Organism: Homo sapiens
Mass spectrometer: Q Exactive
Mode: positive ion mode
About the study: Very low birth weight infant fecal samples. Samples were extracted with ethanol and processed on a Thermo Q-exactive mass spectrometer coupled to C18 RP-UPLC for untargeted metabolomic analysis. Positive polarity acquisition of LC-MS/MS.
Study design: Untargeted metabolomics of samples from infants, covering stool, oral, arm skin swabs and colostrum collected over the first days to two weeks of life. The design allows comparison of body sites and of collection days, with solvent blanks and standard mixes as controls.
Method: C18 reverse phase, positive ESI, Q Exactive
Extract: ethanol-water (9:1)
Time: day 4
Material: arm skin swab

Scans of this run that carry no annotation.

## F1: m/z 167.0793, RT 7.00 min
**abundant [over 33%]** 87.0442 124.0871
**less abundant [8 to 33%]** 125.0711 125.0823 167.0798
**low abundance [up to 8%]** 125.0906

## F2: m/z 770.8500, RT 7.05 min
**abundant [over 33%]** 90.9766 158.9641 226.9518
**low abundance [up to 8%]** 227.9547 362.9278

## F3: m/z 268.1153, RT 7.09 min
**abundant [over 33%]** 87.0442 90.9767 101.0598 172.0969 186.1126
**less abundant [8 to 33%]** 98.9842 158.9644 187.1158 268.1152
**low abundance [up to 8%]** 73.0288 132.9874 173.1007 194.0791 208.0944

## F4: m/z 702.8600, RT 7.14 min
**abundant [over 33%]** 90.9767 158.9643 226.9518
**less abundant [8 to 33%]** 362.9286

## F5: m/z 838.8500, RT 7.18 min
**abundant [over 33%]** 90.9765 158.9642 226.9517
**less abundant [8 to 33%]** 362.9287
**low abundance [up to 8%]** 430.9141 538.0042

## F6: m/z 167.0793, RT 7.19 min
**abundant [over 33%]** 87.0442 124.0871 167.0795
**less abundant [8 to 33%]** 125.0711 125.0823
**low abundance [up to 8%]** 125.0906

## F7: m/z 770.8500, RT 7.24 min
**abundant [over 33%]** 90.9768 158.9643 226.9519
**less abundant [8 to 33%]** 362.9281

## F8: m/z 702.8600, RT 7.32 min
**abundant [over 33%]** 90.9767 158.9642 226.9517
**less abundant [8 to 33%]** 362.9259

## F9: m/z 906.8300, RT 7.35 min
**abundant [over 33%]** 90.9767 158.9640 226.9520
**less abundant [8 to 33%]** 362.9261 430.9165
**low abundance [up to 8%]** 89.8678 122.9553 123.9515 181.1411 209.0936 459.7478 513.4745 539.8945 546.6354

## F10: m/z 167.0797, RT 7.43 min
**abundant [over 33%]** 87.0442 124.0870 167.0796
**less abundant [8 to 33%]** 125.0712 125.0824
**low abundance [up to 8%]** 88.0477 125.0906

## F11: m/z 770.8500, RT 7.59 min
**abundant [over 33%]** 90.9767 158.9642 226.9517
**less abundant [8 to 33%]** 362.9255 430.9131

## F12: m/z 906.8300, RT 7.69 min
**abundant [over 33%]** 90.9767 158.9643 226.9519
**less abundant [8 to 33%]** 362.9272 430.9139
**low abundance [up to 8%]** 227.9550

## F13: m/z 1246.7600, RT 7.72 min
**abundant [over 33%]** 158.9643 226.9518
**less abundant [8 to 33%]** 90.9767 362.9260 430.9147

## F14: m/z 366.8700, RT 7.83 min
**abundant [over 33%]** 90.9767
**less abundant [8 to 33%]** 220.9349
